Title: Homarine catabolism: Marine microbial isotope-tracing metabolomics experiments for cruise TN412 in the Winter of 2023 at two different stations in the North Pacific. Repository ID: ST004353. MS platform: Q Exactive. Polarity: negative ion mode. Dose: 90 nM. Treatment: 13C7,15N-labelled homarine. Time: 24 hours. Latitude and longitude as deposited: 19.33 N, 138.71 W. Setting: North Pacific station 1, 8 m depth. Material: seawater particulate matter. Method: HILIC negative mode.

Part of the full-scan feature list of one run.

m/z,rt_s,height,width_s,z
96.044,1375,6.0e4,17,-
216.052,1375,5.7e4,9,-
145.040,1375,5.0e4,15,-
188.082,1375,4.9e4,19,-
119.043,1375,4.5e4,7,-
112.039,1376,1.6e5,17,-
100.039,1376,1.5e5,19,-
115.014,1376,1.2e5,14,-
244.084,1376,7.1e4,15,-
84.044,1376,6.7e4,18,-
231.089,1376,6.0e4,15,-
108.027,1376,6.0e4,19,-
210.078,1376,5.7e4,20,-
174.041,1376,5.4e4,16,-
107.060,1376,4.4e4,21,-
195.052,1376,4.3e4,20,-
129.055,1377,5.4e4,42,-
219.088,1378,7.2e4,25,-
163.051,1378,6.7e4,18,-
212.132,1378,4.5e4,47,-
184.007,1379,6.2e4,100,-
215.093,1379,4.6e4,23,-
104.024,1380,1.3e5,18,-
170.056,1380,4.3e4,12,-
256.423,1383,5.1e4,12,-
156.908,1384,6.3e4,23,-
135.982,1384,5.4e4,33,-
61.027,1385,6.6e4,8,-
310.898,1385,5.5e4,26,-
311.398,1387,6.4e4,27,-
208.949,1387,5.7e4,42,-
76.990,1388,4.9e5,60,-
190.974,1388,3.8e5,453,-
192.972,1388,1.7e5,60,-
148.961,1389,1.7e5,242,-
261.913,1389,5.8e4,6,-
101.060,1390,1.9e5,107,-
100.985,1390,1.4e5,16,-
61.036,1390,7.9e4,11,-
311.897,1390,7.3e4,20,2
135.944,1392,1.6e5,15,-
75.993,1393,4.5e5,472,-
172.051,1395,8.2e4,11,-
207.948,1395,5.2e4,15,-
120.056,1396,4.4e5,37,-
134.981,1396,2.9e5,186,-
61.115,1396,1.6e5,4,-
151.062,1396,1.4e5,49,-
164.057,1396,7.1e4,7,-
146.054,1396,5.0e4,30,-
126.066,1396,4.9e4,22,-
196.062,1396,4.9e4,10,-
192.041,1396,4.3e4,7,-
178.073,1396,4.3e4,13,-
133.984,1397,2.6e5,445,-
242.933,1397,4.2e4,16,-
76.990,1397,4.9e5,23,-
61.017,1397,3.6e5,11,-
193.973,1397,5.9e4,20,-
221.439,1397,5.1e4,15,-
211.912,1397,4.2e4,7,-
255.923,1399,6.0e4,11,-
78.958,1399,4.2e4,8,-
61.036,1400,6.9e4,31,-
253.925,1402,4.7e4,22,-
73.016,1403,3.8e5,4,-
221.445,1403,5.6e4,9,-
120.971,1404,5.3e4,12,-
312.896,1404,5.1e4,11,-
93.019,1404,5.1e4,6,-
61.115,1405,1.3e5,19,-
206.952,1406,1.1e5,85,-
117.928,1407,7.0e4,40,-
157.011,1407,4.3e4,33,-
151.039,1408,5.8e4,6,-
147.030,1410,1.3e5,52,-
232.084,1410,1.0e5,17,-
135.038,1410,7.7e4,19,-
221.943,1410,5.3e4,25,-
128.046,1410,4.5e4,17,-
174.030,1410,4.4e4,6,-
243.100,1410,4.3e4,8,-
94.992,1410,4.4e5,57,-
96.008,1410,4.3e5,31,-
132.019,1410,1.0e5,35,-
83.032,1410,6.9e4,20,-
248.966,1410,5.6e4,37,-
312.397,1410,4.9e4,12,-
200.094,1410,4.6e4,25,-
142.061,1411,6.2e4,29,-
152.983,1413,4.6e4,70,-
145.040,1413,4.3e4,25,-
174.974,1414,4.9e4,29,-
116.927,1415,4.2e5,108,-
61.006,1417,6.6e4,16,-
174.041,1417,4.8e4,30,-
246.100,1418,4.5e4,16,-
226.073,1419,5.2e4,13,-
322.919,1419,5.1e4,19,-
214.081,1420,1.2e5,24,-
